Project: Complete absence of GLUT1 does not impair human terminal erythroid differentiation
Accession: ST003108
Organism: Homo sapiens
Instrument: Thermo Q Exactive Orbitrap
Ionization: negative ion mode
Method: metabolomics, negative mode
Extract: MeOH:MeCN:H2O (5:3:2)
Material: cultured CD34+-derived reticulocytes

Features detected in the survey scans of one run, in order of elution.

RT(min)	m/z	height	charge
1.74	343.130	5.6e3	-
1.74	164.926	5.5e3	-
1.74	153.127	5.4e3	-
1.74	226.965	5.3e3	-
1.74	285.134	4.6e3	-
1.74	194.923	4.6e3	-
1.74	161.934	4.3e3	-
1.74	159.084	3.5e3	-
1.74	150.946	3.3e3	-
1.75	243.160	4.6e4	1
1.75	225.149	3.7e4	-
1.75	227.989	3.1e4	-
1.75	84.989	2.9e4	-
1.75	226.994	2.6e4	-
1.75	209.118	9.6e3	-
1.75	323.150	9.6e3	-
1.75	96.959	9.2e3	-
1.75	297.170	9.0e3	-
1.75	144.922	8.3e3	-
1.75	148.918	7.8e3	-
1.75	253.105	7.8e3	-
1.75	197.154	6.4e3	-
1.75	265.143	5.5e3	-
1.75	285.171	5.4e3	-
1.75	129.003	4.8e3	-
1.75	190.954	4.6e3	-
1.75	162.964	3.4e3	-
1.75	213.185	2.8e3	-
1.76	241.144	6.3e4	1
1.76	277.144	5.1e4	-
1.76	94.979	4.8e4	-
1.76	248.080	3.8e4	-
1.76	497.167	2.0e4	-
1.76	93.000	1.6e4	-
1.76	157.068	1.2e4	-
1.76	259.155	9.6e3	-
1.76	223.134	8.5e3	-
1.76	155.143	5.5e3	-
1.76	209.081	4.7e3	-
1.76	161.063	4.6e3	-
1.76	134.972	3.4e3	-
1.77	267.124	3.8e4	-
1.77	265.181	1.4e4	-
1.77	98.023	1.1e4	-
1.77	295.155	8.9e3	-
1.77	101.979	6.4e3	-
1.77	176.983	4.8e3	-
1.77	114.018	4.8e3	-
1.77	177.094	4.7e3	-
1.77	219.102	4.0e3	-
1.77	175.968	3.6e3	-
1.77	124.039	2.8e3	-
1.78	307.052	2.3e4	1
1.78	163.075	1.6e4	-
1.78	301.121	8.8e3	-
1.78	261.153	8.3e3	-
1.78	138.909	5.5e3	-
1.78	168.029	5.0e3	-
1.78	145.031	4.7e3	-
1.79	300.043	4.6e4	1
1.79	201.149	2.9e4	-
1.79	209.154	2.0e4	-
1.79	175.079	2.0e4	-
1.79	197.118	1.9e4	-
1.79	162.967	1.4e4	-
1.79	279.160	1.2e4	-
1.79	375.040	1.0e4	-
1.79	363.061	9.3e3	-
1.79	357.003	8.7e3	-
1.79	275.169	8.1e3	-
1.79	171.026	6.9e3	-
1.79	152.938	5.1e3	-
1.79	169.159	4.9e3	-
1.79	426.998	4.4e3	-
1.79	220.965	4.0e3	-
1.79	208.920	3.3e3	-
1.80	199.133	6.4e4	1
1.80	241.081	4.4e4	-
1.80	367.032	4.0e4	1
1.80	583.360	4.0e4	1
1.80	353.032	3.5e4	1
1.80	301.041	3.4e4	-
1.80	249.153	2.5e4	-
1.80	377.022	2.4e4	1
1.80	180.972	2.3e4	-
1.80	211.133	2.2e4	-
1.80	141.091	1.6e4	-
1.80	311.186	1.6e4	-
1.80	251.129	1.5e4	-
1.80	163.078	1.4e4	-
1.80	341.001	1.3e4	-
1.80	381.047	1.3e4	-
1.80	137.023	1.2e4	-
1.80	218.949	1.0e4	-
1.80	152.977	9.7e3	-
1.80	154.946	8.8e3	-
1.80	333.174	8.4e3	-
1.80	380.050	8.4e3	-
1.80	222.066	8.4e3	-
1.80	222.070	7.8e3	-
1.80	223.063	6.7e3	-
1.80	113.023	6.3e3	-
1.80	397.034	5.4e3	-
1.80	232.965	5.1e3	-
1.80	169.065	5.0e3	-
1.80	304.964	4.8e3	-
1.80	321.068	4.8e3	-
1.80	343.062	4.2e3	-
1.80	118.040	3.9e3	-
1.80	384.008	3.8e3	-
1.80	267.072	3.1e4	-
1.80	321.080	2.6e4	-
1.80	141.016	2.6e4	-
1.80	104.952	2.1e4	-
1.80	177.091	1.3e4	-
1.80	744.140	1.3e4	-
1.80	359.011	1.1e4	-
1.80	164.034	9.5e3	-
1.80	323.039	9.4e3	-
1.80	435.019	7.8e3	-
1.80	111.018	7.7e3	-
1.80	152.967	7.5e3	-
1.80	309.050	6.2e3	-
1.80	156.920	6.0e3	-
1.80	321.026	5.2e3	-
1.80	450.993	5.1e3	-
1.80	210.962	4.8e3	-
1.80	385.205	4.6e3	-
1.80	359.000	4.3e3	-
1.80	97.064	4.1e3	-
1.80	157.049	3.8e3	-
1.81	146.023	2.6e4	-
1.81	118.925	2.5e4	-
1.81	261.059	2.5e4	-
1.81	172.957	2.3e4	-
1.81	297.036	2.1e4	-
1.81	302.073	1.2e4	-
1.81	215.164	9.5e3	-
1.81	503.108	9.2e3	-
1.81	487.148	8.9e3	-
1.81	329.047	8.4e3	-
1.81	389.068	8.0e3	-
1.81	622.334	6.5e3	-
1.81	521.082	6.3e3	-
1.81	389.014	6.2e3	-
1.81	342.998	4.2e3	-
1.82	339.003	5.9e4	1
1.82	161.099	4.1e4	-
1.82	412.966	3.8e4	-
1.82	135.044	3.3e4	-
1.82	215.110	3.0e4	-
1.82	261.116	2.1e4	-
1.82	76.969	2.1e4	-
1.82	376.226	2.1e4	1
1.82	116.971	2.1e4	-
1.82	162.018	1.9e4	-
1.82	183.044	1.9e4	-
1.82	595.121	1.4e4	-
1.82	329.109	9.4e3	-
1.82	95.023	8.2e3	-
1.82	232.924	7.8e3	-
1.82	639.128	7.2e3	-
1.82	163.039	7.0e3	-
1.82	278.051	6.8e3	-
1.82	556.325	6.7e3	-
1.82	108.900	6.0e3	-
1.82	425.131	5.8e3	-
1.82	655.159	5.5e3	-
1.82	369.210	5.4e3	-
1.82	99.005	5.3e3	-
1.82	371.125	5.0e3	-
1.82	229.180	4.4e3	-
1.82	409.171	3.4e3	-
1.83	128.958	5.6e4	-
1.83	87.007	2.9e4	-
1.83	129.054	2.8e4	-
1.83	92.926	2.7e4	-
1.83	554.346	2.6e4	1
1.83	115.039	2.2e4	-
1.83	101.023	2.2e4	-
1.83	276.054	2.2e4	-
1.83	157.011	2.1e4	-
1.83	75.007	2.0e4	-
1.83	142.974	1.8e4	-
1.83	608.318	1.7e4	1
1.83	530.301	1.7e4	1
1.83	131.070	1.7e4	-
1.83	185.060	1.7e4	-
1.83	480.309	1.6e4	-
1.83	227.201	1.6e4	-
1.83	194.988	1.5e4	-
1.83	291.160	1.5e4	-
1.83	199.169	1.3e4	-
1.83	297.065	1.3e4	-
1.83	195.044	1.3e4	-
1.83	375.052	1.2e4	-
1.83	117.054	1.0e4	-
1.83	557.320	9.3e3	-
1.83	103.038	9.0e3	-
1.83	122.023	8.7e3	-
1.83	100.002	7.9e3	-
1.83	143.990	7.8e3	-
1.83	173.081	7.6e3	-
1.83	109.039	7.1e3	-
1.83	279.048	7.1e3	-
1.83	88.039	6.4e3	-
1.83	185.154	6.4e3	-
1.83	166.993	6.4e3	-
1.83	729.178	6.3e3	-
1.83	171.065	6.3e3	-
1.83	161.044	6.1e3	-
1.83	88.002	6.1e3	-
1.83	170.943	5.9e3	-
1.83	154.995	5.8e3	-
1.83	156.990	5.6e3	-
1.83	130.956	5.4e3	-
1.83	159.029	5.3e3	-
1.83	134.956	5.0e3	-
1.83	387.221	4.9e3	-
1.83	131.034	4.9e3	-
1.83	125.059	4.6e3	-
1.83	73.028	4.5e3	-
1.83	255.196	4.3e3	-
1.83	162.055	4.2e3	-
1.84	310.163	4.1e4	-
1.84	435.202	2.8e4	-
1.84	264.158	2.6e4	-
1.84	184.915	1.8e4	-
1.84	300.135	1.7e4	-
1.84	213.055	1.4e4	-
1.84	612.261	7.9e3	-
1.84	206.897	7.6e3	-
1.84	277.180	7.0e3	-
1.84	595.100	6.8e3	-
1.84	324.055	6.8e3	-
1.84	142.050	5.2e3	-
1.84	72.007	4.6e3	-
1.84	190.014	4.6e3	-
1.84	139.075	4.0e3	-
1.84	225.061	5.5e4	-
1.84	593.122	4.4e4	-
1.84	329.233	2.9e4	-
1.84	281.176	2.3e4	-
1.84	150.008	1.5e4	-
1.84	446.229	1.4e4	-
1.84	158.126	1.2e4	-
1.84	745.138	1.0e4	-
1.84	151.005	9.8e3	-
1.84	213.042	9.7e3	-
1.84	256.846	8.8e3	-
1.84	118.929	8.2e3	-
1.84	216.013	8.1e3	-
1.84	581.140	6.3e3	-
1.85	299.026	6.4e4	-
1.85	102.955	6.4e4	-
1.85	225.007	5.6e4	-
1.85	129.974	3.8e4	-
1.85	237.149	3.3e4	-
1.85	119.945	3.3e4	-
1.85	243.035	3.1e4	-
1.85	171.019	2.7e4	-
1.85	143.070	2.6e4	-
1.85	94.923	2.1e4	-
1.85	267.160	1.9e4	-
1.85	461.116	1.6e4	-
1.85	128.034	1.3e4	-
1.85	300.025	1.3e4	-
1.85	343.130	1.2e4	-
1.85	121.943	1.2e4	-
1.85	359.066	1.1e4	-
1.85	256.236	1.0e4	-
1.85	146.982	1.0e4	-
1.85	74.989	1.0e4	-
1.85	373.241	9.1e3	-
1.85	262.976	9.1e3	-
1.85	301.023	9.0e3	-
1.85	226.006	7.5e3	-
1.85	227.003	7.3e3	-
1.85	118.968	7.0e3	-
1.85	118.028	6.9e3	-
1.85	134.023	6.1e3	-
1.85	353.014	5.6e3	-
1.85	596.121	5.4e3	-
1.85	683.172	4.6e3	-
1.85	209.004	4.2e3	-
1.85	82.039	4.1e3	-
1.86	146.965	6.0e4	-
1.86	221.121	3.9e4	-
1.86	99.924	2.1e4	-
1.86	187.009	2.0e4	-
1.86	174.886	1.8e4	-
1.86	182.988	1.8e4	-
1.86	329.115	1.4e4	-
1.86	195.905	1.2e4	-
1.86	281.248	9.6e3	-
1.86	248.960	8.1e3	-
1.86	297.243	4.3e3	-
1.86	217.879	4.0e3	-
1.87	271.109	5.1e4	-
1.87	251.128	3.4e4	-
1.87	155.070	2.4e4	-
1.87	201.905	2.3e4	-
1.87	205.106	2.1e4	-
1.87	743.139	2.0e4	-
1.87	263.128	1.4e4	-
1.87	450.130	9.5e3	-
1.87	337.017	7.5e3	-
1.87	198.931	6.5e3	-
1.87	176.883	6.0e3	-
1.87	529.278	6.0e3	-
1.87	213.185	5.6e3	-
1.87	162.933	5.3e3	-
1.87	192.910	3.9e3	-
1.88	305.032	3.7e4	-
1.88	283.103	3.5e4	-
1.88	544.268	2.6e4	-
1.88	568.362	2.3e4	1
1.88	253.093	2.1e4	-
1.88	309.153	1.5e4	-
1.88	349.204	1.3e4	-
1.88	335.021	1.2e4	-
1.88	507.121	1.0e4	-
1.88	532.300	1.0e4	-
1.88	406.272	1.0e4	-
1.88	580.361	9.7e3	-
1.88	371.084	8.9e3	-
1.88	304.036	8.6e3	-
1.88	179.055	8.3e3	-
1.88	419.247	8.0e3	-
1.88	273.171	7.9e3	-
1.88	583.337	5.8e3	-
1.88	284.267	3.9e3	-
1.88	162.939	3.9e3	-
1.89	239.067	4.8e4	-
1.89	333.135	4.8e4	-
1.89	321.220	4.7e4	-
1.89	365.140	4.0e4	-
1.89	261.025	3.9e4	-
1.89	253.144	3.6e4	-
1.89	619.289	3.0e4	-
1.89	295.086	1.7e4	-
1.89	238.912	1.2e4	-
1.89	251.113	7.1e3	-
1.89	132.866	6.7e3	-
1.89	204.110	6.2e3	-
1.89	329.161	4.8e3	-
1.89	156.065	4.6e3	-
1.90	279.077	5.3e4	-
1.90	303.121	4.0e4	-
1.90	169.086	3.5e4	-
1.90	259.074	3.2e4	-
1.90	295.050	2.4e4	-
1.90	235.097	2.1e4	-
1.90	125.096	2.0e4	-
1.90	321.174	1.9e4	-
1.90	128.009	1.6e4	-
1.90	315.099	1.3e4	-
1.90	322.069	1.3e4	-
1.90	337.165	9.1e3	-
1.90	316.890	7.9e3	-
1.90	271.155	7.3e3	-
1.90	150.001	1.9e4	-
1.90	323.168	1.8e4	-
1.90	555.273	1.4e4	-
1.90	211.126	1.3e4	-
1.90	291.200	1.3e4	-
1.90	329.197	7.7e3	-
1.90	273.075	7.2e3	-
1.90	262.025	5.5e3	-
1.90	123.901	5.2e3	-
1.91	507.272	4.0e4	-
1.91	531.272	3.8e4	-
1.91	411.093	3.5e4	-
1.91	369.127	2.8e4	-
1.91	351.120	2.5e4	-
1.91	396.146	2.5e4	-
1.91	395.130	1.9e4	-
1.91	383.044	1.8e4	-
1.91	571.288	1.7e4	-
1.91	299.186	1.7e4	-
1.91	325.201	1.3e4	-
1.91	621.304	1.3e4	-
1.91	85.028	8.2e3	-
1.91	253.217	7.9e3	-
1.91	564.240	6.3e3	-
1.91	173.044	5.8e3	-
1.91	341.251	5.3e3	-
1.91	219.087	4.8e3	-
1.91	140.985	4.1e3	-
1.92	281.176	4.4e4	-
1.92	377.158	3.9e4	-
1.92	409.096	3.5e4	-
1.92	207.105	3.0e4	-
1.92	597.304	2.8e4	-
1.92	201.149	2.7e4	-
1.92	449.129	2.6e4	-
1.92	383.008	1.7e4	-
1.92	681.152	1.4e4	-
1.92	731.101	1.0e4	-
1.92	297.170	9.9e3	-
